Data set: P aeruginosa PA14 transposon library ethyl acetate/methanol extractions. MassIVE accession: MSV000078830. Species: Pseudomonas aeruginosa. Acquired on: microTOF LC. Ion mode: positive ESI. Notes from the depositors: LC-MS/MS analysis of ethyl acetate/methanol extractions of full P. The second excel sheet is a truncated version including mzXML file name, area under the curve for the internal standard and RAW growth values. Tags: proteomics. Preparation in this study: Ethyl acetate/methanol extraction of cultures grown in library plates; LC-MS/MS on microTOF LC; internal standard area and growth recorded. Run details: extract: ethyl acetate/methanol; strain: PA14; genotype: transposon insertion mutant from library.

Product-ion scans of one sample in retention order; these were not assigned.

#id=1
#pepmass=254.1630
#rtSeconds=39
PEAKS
195.1132/100.0
167.1179/23.5
196.1179/18.8
98.0597/15.7
125.0714/8.8
154.0720/7.6
254.1640/4.7
168.1261/4.2
99.0654/3.7
169.1297/3.4
120.0856/3.1
193.0903/3.1
237.1283/2.9
122.0969/2.6
166.1341/2.5
198.9390/2.3
194.1274/2.0
//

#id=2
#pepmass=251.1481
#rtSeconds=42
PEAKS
195.1140/100.0
167.1190/28.4
98.0608/11.3
194.1245/9.8
234.9467/9.6
216.9761/5.9
70.0717/5.3
110.0902/5.1
220.1044/5.1
223.8841/5.0
86.0964/4.8
196.1151/4.8
154.0787/4.7
125.0644/4.5
82.0618/4.1
149.1034/4.1
210.8791/3.9
235.9449/3.8
//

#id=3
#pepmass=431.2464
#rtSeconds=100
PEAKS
217.1170/100.0
332.1499/15.3
187.1421/11.0
171.1083/10.1
318.1630/8.3
188.0676/7.5
146.0603/7.3
86.0964/7.2
215.1491/6.7
127.0628/6.1
235.0968/6.1
130.0551/5.6
255.1482/5.6
334.1395/5.3
141.0961/5.1
142.1201/5.1
184.0595/5.1
245.1402/4.6
//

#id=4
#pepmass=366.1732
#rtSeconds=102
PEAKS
203.1043/100.0
136.0773/31.9
251.1522/15.5
166.0599/12.7
176.0746/11.4
110.0700/10.2
167.0635/10.2
147.0324/8.6
119.0531/8.2
169.0383/8.2
346.1411/8.2
323.1391/7.0
157.1277/6.8
70.0663/6.6
158.0749/6.0
253.1259/6.0
98.0655/5.8
156.0788/5.8
//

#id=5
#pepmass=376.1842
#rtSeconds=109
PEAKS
312.1924/100.0
239.1411/84.8
229.1579/61.1
313.1903/60.4
181.0947/27.9
125.0706/21.2
294.1708/21.2
166.0489/20.1
217.0919/19.4
263.1140/19.1
153.1025/17.0
135.0904/14.8
199.0778/14.8
295.1825/14.5
183.1094/13.8
187.0898/13.8
185.0466/13.4
313.2928/13.4
//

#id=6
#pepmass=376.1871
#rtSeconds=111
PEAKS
229.1551/100.0
239.1408/99.5
312.1927/91.0
181.0962/79.0
153.1011/63.0
125.0718/44.9
294.1800/28.5
313.1879/23.7
263.1034/21.5
155.0737/20.5
136.0744/18.1
183.0749/16.8
200.0669/16.5
84.0485/15.4
121.0294/13.3
358.1841/13.3
201.1149/12.5
241.1624/12.2
//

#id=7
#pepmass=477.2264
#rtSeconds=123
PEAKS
229.1543/100.0
378.1253/68.0
151.0646/51.6
237.1207/39.9
168.0665/28.9
214.0568/25.8
157.0969/21.9
215.1382/21.1
263.0612/18.2
249.0933/16.3
281.0795/15.5
230.1584/13.8
376.1862/13.0
150.0544/12.2
217.1178/12.0
369.2146/10.3
185.0922/10.1
199.0676/9.9
//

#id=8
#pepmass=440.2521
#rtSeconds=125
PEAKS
212.1027/100.0
196.0645/34.3
167.0823/31.5
229.1548/30.8
327.1690/27.1
230.1150/24.7
213.1003/18.1
211.1420/16.9
310.1398/15.1
184.1100/12.0
227.1001/11.8
125.0718/11.5
116.0692/11.3
343.1983/11.0
183.1486/10.8
244.1585/9.8
309.1429/9.8
195.0814/8.7
//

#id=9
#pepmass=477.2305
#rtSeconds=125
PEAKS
229.1532/100.0
151.0618/21.9
157.0918/20.0
378.1250/18.0
150.0518/15.3
101.0673/14.0
249.0948/13.6
263.0837/13.6
221.1004/11.9
199.1061/11.0
215.1341/10.8
237.1188/10.4
286.1548/9.6
412.7000/9.6
365.1437/8.5
167.0760/8.3
214.0566/8.3
174.0759/8.1
//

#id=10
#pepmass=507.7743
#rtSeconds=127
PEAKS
314.1702/100.0
217.1202/70.6
363.1841/53.2
474.2170/42.5
266.1223/32.1
110.0695/29.8
346.1552/27.1
473.2251/25.4
237.1115/23.4
70.0649/21.4
181.0939/20.7
246.1203/20.4
208.1192/19.1
345.1732/19.1
446.2260/18.7
325.1363/18.4
286.1370/18.1
125.0737/17.1
//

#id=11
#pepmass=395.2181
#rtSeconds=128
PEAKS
266.1239/100.0
110.0703/79.3
155.0926/60.2
217.1205/50.5
363.1753/30.1
249.0933/29.1
120.0847/28.1
248.1053/22.3
345.1736/21.0
176.0883/19.7
210.0931/17.5
221.1039/17.5
245.1209/15.9
216.0944/13.9
168.1040/13.6
183.1509/12.6
127.0848/12.3
200.0803/12.3
//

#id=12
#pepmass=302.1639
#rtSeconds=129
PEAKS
136.0769/100.0
169.1346/69.4
197.1294/66.1
233.1270/65.2
244.1307/51.4
70.0635/48.0
227.1109/31.5
137.0663/27.9
234.1288/24.9
147.0750/19.2
72.0790/18.9
152.0855/14.4
245.1291/12.9
160.0618/12.3
198.1303/12.3
195.1051/12.0
130.0479/11.1
84.0447/10.8
//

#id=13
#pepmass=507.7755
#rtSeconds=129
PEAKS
217.1189/100.0
266.1256/82.5
314.1729/79.0
363.1790/61.2
474.2103/39.4
155.0909/39.3
346.1516/31.8
235.1238/31.4
181.0964/28.3
491.2329/28.2
473.2246/27.0
345.1689/25.1
315.1743/25.0
110.0711/23.9
328.1787/23.8
249.0993/23.2
191.0862/20.1
238.1249/19.6
//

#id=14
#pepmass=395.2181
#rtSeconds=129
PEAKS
217.1162/100.0
266.1295/86.3
110.0731/81.2
155.0933/71.6
246.1374/28.8
345.1678/22.0
123.0575/20.8
238.1236/19.5
278.1562/19.5
339.2015/18.8
229.1515/17.2
288.1305/16.6
220.1280/16.0
314.1626/16.0
311.9296/15.6
211.1446/15.0
199.1112/14.7
363.1615/14.7
//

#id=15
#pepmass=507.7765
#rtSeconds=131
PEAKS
217.1198/100.0
314.1743/81.1
266.1245/29.0
363.1783/27.9
474.2116/25.4
110.0709/24.0
237.1200/19.4
181.0991/18.9
208.1081/18.0
235.1226/15.7
191.0827/15.3
346.1536/14.1
345.1685/14.0
473.2275/13.6
70.0660/12.5
446.2167/11.7
209.0948/11.4
218.1214/11.1
//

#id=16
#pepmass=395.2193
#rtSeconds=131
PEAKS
110.0722/100.0
266.1252/80.5
217.1232/44.1
155.0922/32.9
249.0988/32.2
168.0924/23.7
296.1559/20.0
267.1344/17.8
208.1081/17.6
213.1253/17.6
211.1479/15.7
156.0883/13.4
183.1452/11.7
121.0857/11.3
120.0779/11.0
200.1137/10.1
187.1020/9.9
235.1235/9.6
//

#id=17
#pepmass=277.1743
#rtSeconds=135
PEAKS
211.1440/100.0
183.1489/99.2
70.0641/73.8
169.1343/70.2
130.0495/58.3
84.0451/51.0
147.0723/40.4
244.1265/35.2
197.1286/35.0
86.0950/34.4
194.1176/30.8
142.1124/27.7
212.1449/27.7
98.0617/27.2
184.1492/23.8
170.1328/21.2
181.1330/18.9
115.0863/18.1
//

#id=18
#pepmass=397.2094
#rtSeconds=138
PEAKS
229.1565/100.0
230.1581/21.6
70.0664/20.2
183.1520/19.4
143.1150/13.1
267.1208/9.5
166.0849/9.4
211.1445/9.0
266.1184/7.6
249.1018/7.4
155.0977/7.3
217.1105/7.3
111.0742/6.8
255.1484/6.6
129.1047/6.0
226.1163/6.0
147.1100/5.6
171.0667/5.5
//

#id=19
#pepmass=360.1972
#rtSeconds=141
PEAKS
229.1555/100.0
230.1579/16.3
70.0657/12.1
104.0521/10.4
183.1493/6.7
201.1066/6.0
263.1370/3.2
217.1320/3.0
181.0998/2.6
125.0755/2.4
132.1036/2.2
312.1984/2.2
//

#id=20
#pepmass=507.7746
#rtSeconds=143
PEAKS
217.1172/100.0
314.1712/69.9
363.1726/35.1
345.1614/34.9
181.1014/23.2
473.2220/20.8
474.2093/19.6
491.2357/18.9
110.0741/18.7
207.0996/17.7
235.1186/17.7
329.1808/17.3
218.1269/17.0
476.2527/16.2
195.1150/16.0
346.1467/15.4
70.0679/15.2
209.0936/14.7
//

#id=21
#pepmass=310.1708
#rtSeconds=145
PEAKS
244.1639/100.0
217.1362/44.6
70.0640/38.3
130.0864/29.9
147.1118/27.4
120.0813/24.3
104.0539/16.6
129.1027/11.2
226.1565/11.2
209.1284/9.3
300.1688/8.7
246.1690/6.7
158.1002/6.4
117.0587/6.1
84.0792/5.9
197.0983/5.9
148.0701/5.6
227.1435/5.3
//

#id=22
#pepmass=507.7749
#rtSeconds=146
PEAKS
217.1179/100.0
314.1731/88.3
266.1236/56.1
363.1770/47.1
328.1619/45.4
473.2260/39.6
346.1492/37.6
255.1156/35.4
474.2030/34.9
155.0916/26.2
345.1629/22.7
195.1167/21.2
181.1001/20.7
446.2155/20.2
392.1646/18.7
475.2168/17.2
491.2341/16.5
302.1700/15.7
//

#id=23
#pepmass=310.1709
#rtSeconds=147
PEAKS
244.1668/100.0
120.0796/67.7
147.1116/65.1
217.1324/46.4
130.0867/29.0
70.0663/28.8
104.0526/22.9
300.1684/19.0
245.1653/15.5
129.1037/14.5
148.1140/12.3
226.1526/11.6
218.1322/11.3
84.0823/9.4
181.0970/8.5
209.1312/8.2
71.0698/6.1
153.1019/5.8
//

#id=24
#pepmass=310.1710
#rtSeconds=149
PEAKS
244.1664/100.0
147.1110/56.2
217.1334/47.0
70.0661/38.2
120.0808/30.1
129.1022/21.5
130.0856/20.3
226.1548/13.0
104.0536/11.9
84.0816/10.1
245.1567/7.6
300.1703/6.7
218.1368/6.3
201.1159/5.6
148.1159/5.4
209.1313/5.1
227.1371/5.1
301.1671/5.0
//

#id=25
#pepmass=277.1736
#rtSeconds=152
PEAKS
86.0956/100.0
183.1516/60.3
70.0649/56.9
184.1091/35.4
167.0863/27.8
122.0555/24.5
195.0771/21.5
229.1548/20.2
196.0705/15.2
168.0847/14.9
220.1353/14.6
211.1472/12.9
84.0471/12.6
263.1517/12.6
229.0640/12.2
123.0999/11.9
213.1066/10.9
267.1268/10.6
//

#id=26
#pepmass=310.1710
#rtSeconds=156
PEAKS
244.1654/100.0
217.1319/28.1
300.1760/22.4
245.1689/22.0
147.1098/14.1
130.0854/13.4
148.1121/12.4
120.0785/11.4
70.0655/10.5
301.1654/10.3
101.1058/8.8
129.1012/8.1
144.0490/7.4
125.0710/7.1
204.0305/7.1
175.0662/6.5
226.1541/6.5
227.1533/6.4
//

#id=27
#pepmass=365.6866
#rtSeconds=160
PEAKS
244.1651/100.0
167.0820/88.2
147.1115/57.4
217.1352/40.0
70.0641/20.0
245.1752/18.7
84.0798/18.4
209.1332/17.7
104.0559/16.1
122.0630/16.1
227.1464/14.8
216.1411/11.5
120.0801/11.1
155.0851/11.1
164.0700/11.1
201.1274/10.8
226.1533/10.8
168.0810/10.5
//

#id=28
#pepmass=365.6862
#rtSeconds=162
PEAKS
167.0804/100.0
244.1646/49.8
147.1116/23.6
218.1417/12.2
143.0485/11.0
139.0893/10.8
217.1350/10.4
86.0963/8.6
168.0848/8.1
294.1115/8.1
325.1129/8.1
113.0591/7.9
120.0776/7.9
84.0856/7.4
156.0788/7.4
229.0347/7.4
323.1391/7.2
140.0682/7.0
//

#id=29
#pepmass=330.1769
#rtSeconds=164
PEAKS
169.0988/100.0
298.1560/42.7
199.1140/35.8
120.0822/34.2
217.1336/32.9
141.1005/29.8
84.0458/26.1
151.0868/25.1
245.1263/19.5
270.1589/19.3
183.1143/17.4
152.0944/17.0
123.0856/15.1
299.1552/13.3
72.0794/13.1
102.0565/12.0
137.0670/11.0
103.0547/9.5
//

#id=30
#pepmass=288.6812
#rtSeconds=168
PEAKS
178.1347/100.0
110.0722/79.4
223.1580/70.1
251.1571/33.3
95.0569/14.6
70.0663/12.3
144.0873/12.0
206.1208/11.3
80.0499/10.2
136.0764/8.8
138.0689/8.3
111.0754/7.6
139.0743/6.9
179.1335/6.9
187.1072/6.9
242.0740/6.9
115.0878/6.7
120.0777/6.5
//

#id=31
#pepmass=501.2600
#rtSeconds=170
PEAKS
230.1142/100.0
229.0971/95.8
184.0741/64.0
136.0775/49.4
155.0820/41.8
233.1288/39.0
70.0663/35.4
261.1250/32.0
213.0891/31.4
217.1312/28.7
120.0779/27.7
183.1464/27.1
246.1344/22.3
185.0812/21.9
302.1440/19.2
231.1062/18.9
211.1395/18.6
188.0808/18.3
//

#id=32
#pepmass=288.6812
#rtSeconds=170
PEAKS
110.0717/100.0
223.1557/64.7
178.1349/55.7
251.1490/38.9
224.1548/15.8
111.0736/13.8
116.0704/13.4
70.0653/11.3
138.0601/11.1
234.1271/10.8
172.0432/9.8
179.1391/9.8
86.0936/7.7
95.0592/7.7
206.1249/7.7
137.0489/7.4
133.8475/6.6
166.0600/6.6
//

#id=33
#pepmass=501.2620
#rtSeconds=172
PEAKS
230.1144/100.0
337.2231/37.3
252.1335/35.3
155.0805/30.9
233.1293/30.4
136.0759/25.0
183.1506/22.8
213.0846/20.7
217.1324/15.9
301.1938/14.5
240.1683/14.2
261.1285/14.1
245.1276/13.8
204.1378/13.3
231.1186/12.1
302.1542/11.0
70.0638/10.7
120.0819/10.5
//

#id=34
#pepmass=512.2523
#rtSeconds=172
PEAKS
136.0760/100.0
217.1328/69.5
233.1308/37.8
359.2060/33.5
240.1637/18.9
261.1218/18.7
147.0485/18.1
137.0820/17.8
252.0981/16.2
386.6946/15.4
211.1431/14.3
230.1201/14.1
245.1286/14.1
337.2187/13.0
394.1918/12.4
213.0932/12.2
246.1270/11.4
229.1548/11.1
//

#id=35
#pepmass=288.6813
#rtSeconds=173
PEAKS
110.0713/100.0
178.1347/69.1
223.1553/61.1
251.1505/19.2
86.0948/13.7
179.1376/13.0
111.0754/11.8
116.0683/8.0
252.1488/6.8
143.0943/6.3
138.0644/6.1
222.1634/6.0
102.1009/5.4
77.0392/5.1
129.0611/5.1
182.1016/5.1
93.0408/4.9
95.0592/4.8
//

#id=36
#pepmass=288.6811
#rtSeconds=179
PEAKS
110.0718/100.0
178.1339/86.1
223.1560/56.6
251.1508/33.9
206.1310/29.5
116.0717/18.4
111.0684/13.3
224.1579/13.3
159.0715/11.9
70.0647/9.5
270.1901/8.5
155.0853/7.1
179.1376/6.9
202.1051/6.7
181.0969/6.5
158.0602/6.3
172.9644/6.3
241.1429/6.3
//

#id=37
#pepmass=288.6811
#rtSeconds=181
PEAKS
110.0725/100.0
178.1343/99.0
223.1582/58.0
251.1478/26.4
270.1852/15.9
179.1452/12.7
138.0658/11.4
271.1841/8.2
155.1090/8.0
169.0966/8.0
194.1296/8.0
81.0453/7.7
107.0617/7.7
144.0797/7.7
147.0558/7.7
184.0768/7.7
183.0664/7.5
176.0629/7.2
//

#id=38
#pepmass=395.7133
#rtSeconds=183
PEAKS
217.1340/100.0
136.0776/81.0
261.1272/59.2
233.1296/46.1
245.1295/40.5
120.0825/38.7
229.1528/32.4
127.0864/30.9
70.0642/26.3
246.1301/18.5
262.1288/15.2
137.0820/14.9
286.1643/14.9
193.1095/14.7
302.1531/14.4
252.1292/13.9
290.1534/13.2
155.0795/12.9
//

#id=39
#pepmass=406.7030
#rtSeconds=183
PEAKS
136.0765/100.0
229.1542/17.5
277.1150/11.6
292.1299/11.4
240.0748/11.1
246.1070/10.8
91.0568/10.3
347.1382/10.1
254.1411/9.8
137.0788/9.5
264.0621/9.5
273.1187/9.5
208.0987/9.3
216.1505/9.3
247.1280/9.3
163.0999/9.0
119.0499/8.7
210.0745/8.7
//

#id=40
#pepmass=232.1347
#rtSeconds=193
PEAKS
232.1315/100.0
186.0890/44.7
175.0644/29.0
146.0601/22.5
172.0825/21.8
159.0673/20.6
176.0710/18.7
158.1720/13.4
169.0879/12.6
162.0627/12.2
93.0564/11.8
230.1317/11.5
147.0665/10.3
198.0923/9.2
178.1237/8.8
204.9417/7.6
158.0626/5.3
//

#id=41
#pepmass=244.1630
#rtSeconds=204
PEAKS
159.0671/100.0
172.0768/34.6
175.0576/31.1
210.0914/26.7
158.0610/22.7
185.0842/15.9
147.0633/13.5
198.0835/12.7
197.0532/11.9
212.1117/11.9
183.0748/11.2
93.0749/10.8
174.0555/10.8
184.0731/10.8
146.0679/10.4
176.0288/10.4
187.0832/10.4
242.1584/8.4
//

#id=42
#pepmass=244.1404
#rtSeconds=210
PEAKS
159.0672/100.0
158.0594/65.1
172.0750/50.0
216.1037/40.9
184.0759/40.5
175.0676/36.4
176.0661/34.1
198.0929/28.8
185.0891/26.5
200.0675/20.5
174.0552/19.7
147.0634/16.3
120.0461/15.2
162.0538/15.2
173.0848/14.8
144.0413/13.6
156.0789/12.9
168.0785/12.5
//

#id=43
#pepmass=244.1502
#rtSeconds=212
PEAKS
159.0681/100.0
184.0733/44.7
162.0506/41.1
172.0759/35.0
186.0920/31.5
198.0834/31.5
175.0660/26.9
212.1083/26.9
188.0759/26.4
160.0731/22.9
242.1515/21.8
183.0641/20.3
182.0670/18.3
89.0366/16.8
198.2090/16.8
185.0767/16.2
130.0621/15.7
177.0620/15.7
//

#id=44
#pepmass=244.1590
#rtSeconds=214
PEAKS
159.0679/100.0
184.0772/81.5
172.0751/61.1
158.0610/48.3
186.0481/21.5
185.0854/19.8
242.1572/17.5
146.0590/17.1
162.0513/15.8
133.0448/13.8
116.0469/13.4
173.0764/13.4
183.0702/12.1
161.0467/11.7
142.0666/11.4
104.0516/11.1
200.0799/11.1
144.0411/9.4
//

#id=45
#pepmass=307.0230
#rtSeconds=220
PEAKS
219.9893/100.0
261.0114/65.0
203.0304/63.0
286.1780/21.6
287.1846/20.7
141.9803/17.8
175.0617/11.7
120.0427/11.1
252.1330/11.1
262.0135/11.1
90.0378/10.5
160.0777/10.2
176.0796/10.2
193.1448/10.2
273.3292/10.2
188.0674/9.9
142.9875/9.6
201.0098/9.3
//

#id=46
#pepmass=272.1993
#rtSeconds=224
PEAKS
272.2009/100.0
270.1874/72.7
184.0760/68.3
159.0687/65.7
172.0743/62.9
185.0814/46.0
147.0631/25.3
175.0656/18.7
160.0659/17.1
188.0758/16.4
186.0955/13.8
212.1115/10.7
198.0867/9.7
174.0558/9.0
189.0737/9.0
173.0751/8.2
187.0894/6.9
148.0697/6.6
//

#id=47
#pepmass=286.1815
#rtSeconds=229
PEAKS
286.1784/100.0
270.1857/55.5
175.0634/51.1
184.0747/47.4
159.0707/37.7
158.0597/19.5
198.0952/18.6
160.0749/17.8
172.0744/15.1
186.0897/15.1
162.0516/14.7
144.0414/12.6
173.0800/11.6
185.0865/11.0
163.0512/10.6
154.0708/9.7
174.0505/9.7
199.0945/8.7
//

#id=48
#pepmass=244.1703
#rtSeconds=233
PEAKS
244.1712/100.0
159.0676/25.5
172.0756/15.6
184.0742/11.8
160.0754/8.9
242.1534/7.7
185.0798/6.4
173.0815/4.5
175.0663/4.4
130.0695/3.9
176.0712/3.1
186.0597/2.9
161.0746/2.4
189.0740/2.2
147.0634/2.1
188.0762/1.9
204.0851/1.8
146.0534/1.7
//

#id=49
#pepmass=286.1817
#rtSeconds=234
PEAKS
286.1825/100.0
159.0678/50.4
198.0933/46.1
184.0768/39.8
162.0566/32.9
175.0597/32.2
188.0689/27.1
183.0705/25.5
172.0773/21.5
158.0609/21.3
174.0513/21.3
160.0773/16.5
173.0817/15.7
146.0601/15.0
212.1069/13.9
171.0667/12.8
270.1836/12.8
186.0702/12.3
//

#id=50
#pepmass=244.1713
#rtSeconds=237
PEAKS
244.1719/100.0
159.0680/43.2
184.0752/24.7
172.0758/22.8
185.0808/18.5
242.1552/18.3
160.0704/6.7
186.0922/5.4
175.0628/3.1
173.0779/3.0
168.0827/2.7
145.0531/2.2
158.0586/2.2
130.0669/1.6
174.0846/1.5
146.0566/1.4
213.1097/1.2
198.0895/1.2
//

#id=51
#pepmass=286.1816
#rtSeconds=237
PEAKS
286.1834/100.0
175.0601/61.9
184.0763/41.7
198.0940/39.4
183.0651/31.8
159.0723/30.9
186.0609/29.4
172.0766/23.4
270.1823/22.7
199.0963/19.4
174.0546/16.7
158.0565/13.2
160.0734/8.5
176.0666/8.5
145.0531/7.4
171.0706/7.3
185.0767/7.3
202.0871/7.3
//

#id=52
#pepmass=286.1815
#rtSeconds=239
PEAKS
286.1809/100.0
159.0657/72.8
198.0941/52.5
175.0632/38.6
160.0774/30.4
184.0759/25.0
172.0757/19.8
186.0520/14.9
162.0564/14.1
173.0817/13.3
176.0714/9.8
188.0697/9.4
202.0771/9.4
146.0611/8.9
241.1428/8.3
240.1470/7.9
174.0582/7.5
158.0597/7.3
//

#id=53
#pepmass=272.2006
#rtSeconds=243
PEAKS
272.2020/100.0
270.1842/44.2
159.0667/43.1
184.0744/41.2
172.0754/30.9
185.0829/18.7
186.0894/10.2
160.0744/8.4
168.0778/7.4
198.0923/5.4
175.0609/4.9
183.0743/3.6
173.0872/2.7
188.0583/2.5
199.1020/2.3
176.0745/2.2
200.0984/2.2
177.0364/1.8
//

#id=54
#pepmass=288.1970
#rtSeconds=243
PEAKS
288.1955/100.0
159.0679/39.6
198.0915/33.0
286.1801/26.6
184.0707/19.9
183.0651/12.0
160.0702/11.9
175.0613/11.1
188.0720/10.1
212.1011/10.1
176.0641/9.4
200.0795/8.3
162.0607/7.5
172.0739/6.7
186.0829/6.3
187.0962/6.3
185.0829/5.8
144.0450/5.0
//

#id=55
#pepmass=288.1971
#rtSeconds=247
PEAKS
288.1978/100.0
286.1808/40.6
159.0683/35.9
184.0758/22.3
186.0869/18.8
198.0914/15.8
175.0636/14.1
160.0683/11.1
188.0717/10.6
172.0780/9.0
158.0575/8.8
162.0573/7.3
174.0568/7.3
185.0831/6.2
183.0696/6.1
176.0668/5.9
199.0961/5.2
212.1050/4.7
//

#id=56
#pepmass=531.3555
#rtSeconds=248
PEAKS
270.1858/100.0
272.1999/100.0
260.1665/69.1
274.1849/26.7
271.1951/26.2
273.2009/21.2
275.1780/15.1
256.1221/14.6
437.1898/12.3
382.2703/10.4
184.0680/9.9
515.2404/9.1
229.1699/8.6
299.9116/8.4
188.0675/7.7
212.0783/7.7
155.0771/6.9
258.1678/6.9
//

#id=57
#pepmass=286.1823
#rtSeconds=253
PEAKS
286.1805/100.0
184.0747/56.6
159.0680/54.2
198.0889/40.3
175.0625/26.7
172.0762/18.0
162.0562/15.7
199.0960/15.1
158.0587/15.0
183.0669/15.0
185.0837/11.7
174.0555/10.4
176.0704/10.3
186.0825/8.7
226.1205/8.7
146.0570/7.5
284.2011/7.4
160.0741/7.2
//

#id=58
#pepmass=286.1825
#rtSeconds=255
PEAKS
286.1796/100.0
184.0768/70.6
198.0923/62.5
159.0670/57.6
172.0763/29.4
175.0616/27.0
158.0591/23.1
162.0547/19.8
183.0697/17.0
188.0728/15.3
160.0734/11.9
185.0831/11.4
199.0954/9.7
226.1215/8.8
176.0693/8.4
186.0704/8.0
146.0591/7.5
212.1061/7.2
//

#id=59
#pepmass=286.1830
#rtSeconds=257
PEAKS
286.1819/100.0
198.0921/48.8
184.0758/44.5
159.0669/39.4
175.0633/26.9
172.0752/20.9
162.0560/17.2
183.0692/17.2
185.0828/12.9
160.0719/11.3
158.0621/11.2
174.0519/10.2
188.0701/10.2
212.1037/10.0
146.0584/9.1
176.0701/7.9
226.1222/7.3
199.0956/7.1
//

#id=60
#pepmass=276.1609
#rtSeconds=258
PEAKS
274.1832/100.0
175.0618/72.1
159.0675/22.8
172.0770/20.8
176.0670/14.1
147.0662/13.6
276.1596/12.8
160.0687/12.6
146.0575/11.0
188.0702/10.1
186.0907/9.0
273.2064/8.4
148.0681/7.0
189.0803/5.6
162.0533/4.7
173.0828/4.6
216.1012/3.7
202.0944/3.5
//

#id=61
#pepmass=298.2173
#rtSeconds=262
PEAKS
298.2167/100.0
159.0688/25.6
172.0740/23.7
173.0856/14.1
146.0625/11.9
296.2044/10.7
184.0742/8.3
174.0807/5.0
192.0744/4.9
130.0659/4.5
160.0696/4.5
145.0528/4.2
214.1144/4.2
176.0660/4.1
254.2019/4.1
189.0739/3.9
185.0771/3.8
210.0928/3.8
//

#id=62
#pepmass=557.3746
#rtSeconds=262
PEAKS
286.1829/100.0
270.1861/64.6
272.1990/58.1
288.1979/49.1
287.1815/21.6
271.1927/10.9
273.2074/9.4
298.2195/9.0
284.1920/7.2
274.1809/6.7
289.1995/6.7
159.0681/6.5
196.9905/4.9
201.0730/4.7
186.0581/4.6
300.1984/4.3
116.0332/3.8
214.1216/3.7
//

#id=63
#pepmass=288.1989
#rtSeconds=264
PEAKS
288.1969/100.0
159.0686/34.1
286.1805/25.6
184.0754/17.5
175.0620/15.7
198.0904/15.2
172.0764/11.2
162.0556/9.2
158.0598/9.0
186.0836/7.7
183.0663/6.6
188.0699/5.6
176.0677/5.3
185.0827/4.7
160.0717/4.6
212.1066/4.1
199.0964/3.7
174.0572/3.3
//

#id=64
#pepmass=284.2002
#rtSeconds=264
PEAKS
198.0908/100.0
184.0753/82.5
159.0682/64.5
186.0605/32.3
172.0762/31.8
158.0609/29.3
183.0680/28.1
175.0630/25.2
284.1978/23.5
146.0590/18.0
185.0803/15.1
162.0556/14.5
212.1065/14.4
226.1216/13.5
202.0863/11.6
240.1355/11.3
176.0723/10.4
174.0539/9.7
//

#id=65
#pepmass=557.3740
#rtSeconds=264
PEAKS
270.1854/100.0
272.2016/90.6
286.1820/77.1
288.1927/62.7
273.2067/20.3
271.1879/19.8
287.1840/13.6
185.0798/9.2
289.1984/8.6
284.2045/7.0
268.1643/5.6
295.1398/4.7
300.2022/4.7
310.8042/4.1
258.1500/3.8
407.1764/3.6
162.0757/3.5
170.0591/3.5
//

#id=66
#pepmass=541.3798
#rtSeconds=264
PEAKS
270.1851/100.0
272.1996/50.4
271.1887/19.3
273.2017/12.5
286.1796/3.9
274.1797/3.1
//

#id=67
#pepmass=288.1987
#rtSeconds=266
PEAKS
288.1974/100.0
159.0676/26.9
286.1801/17.5
172.0755/14.1
198.0909/11.9
175.0620/10.8
184.0751/10.4
162.0539/9.7
186.0867/9.6
158.0594/6.8
176.0701/4.5
160.0725/4.5
185.0808/3.9
188.0689/3.8
146.0589/2.3
212.1081/2.2
199.0940/2.2
183.0692/2.2
//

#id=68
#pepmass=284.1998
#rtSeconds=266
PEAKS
198.0911/100.0
184.0759/61.8
159.0686/48.3
186.0576/32.7
175.0613/28.5
172.0763/22.3
284.2008/21.7
160.0738/21.0
212.1055/20.5
174.0553/20.1
158.0574/18.7
183.0673/17.0
162.0545/15.1
188.0712/14.7
185.0812/13.1
199.0943/11.5
226.1243/11.2
240.1404/10.9
//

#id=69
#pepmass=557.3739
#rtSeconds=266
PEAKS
272.1986/100.0
270.1861/96.0
288.1971/79.4
286.1804/55.9
271.1896/29.2
287.1788/17.8
284.2046/13.6
273.2025/12.4
289.1941/5.3
360.1909/4.9
185.0775/4.7
236.1207/4.4
430.7359/4.3
198.0833/3.8
184.0764/3.7
268.1689/3.7
552.5694/3.7
285.1990/3.2
//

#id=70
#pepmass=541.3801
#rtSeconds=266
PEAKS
270.1848/100.0
272.2015/71.4
271.1878/15.6
273.2066/14.4
286.1786/4.5
274.1782/3.9
172.0765/3.5
395.9870/2.8
159.0680/2.3
185.0851/2.3
320.1665/2.2
//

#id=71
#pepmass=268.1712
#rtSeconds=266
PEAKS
184.0768/100.0
185.0836/46.7
159.0673/28.1
172.0746/20.5
168.0804/12.7
186.0912/11.5
198.0910/6.2
158.0629/3.3
160.0728/3.0
173.0804/3.0
199.1011/2.1
//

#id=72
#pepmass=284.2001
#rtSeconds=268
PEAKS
198.0906/100.0
184.0752/98.5
172.0746/65.6
159.0675/59.7
186.0598/44.7
183.0690/39.5
284.2033/35.0
175.0628/31.4
185.0835/29.9
158.0575/23.5
199.0943/23.2
146.0582/22.3
162.0552/20.2
188.0706/19.1
226.1197/17.7
174.0559/17.2
212.1071/16.0
240.1393/14.9
//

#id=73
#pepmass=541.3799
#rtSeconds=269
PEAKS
272.2017/100.0
270.1855/76.3
271.1895/14.8
273.2027/11.2
159.0712/9.9
286.1774/6.9
274.1748/3.4
288.2012/3.1
294.1879/2.5
69.0669/2.3
198.0925/2.3
539.3448/2.3
254.8426/2.1
437.2162/2.1
//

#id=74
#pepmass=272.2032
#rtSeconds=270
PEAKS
272.2031/100.0
270.1866/33.0
159.0685/27.9
184.0759/24.6
172.0761/18.5
185.0821/13.7
186.0883/6.3
160.0720/4.8
173.0821/3.7
175.0624/3.4
168.0801/3.0
198.0915/1.7
188.0720/1.3
130.0671/1.2
158.0606/1.1
200.1051/0.7
146.0572/0.7
187.0923/0.7
//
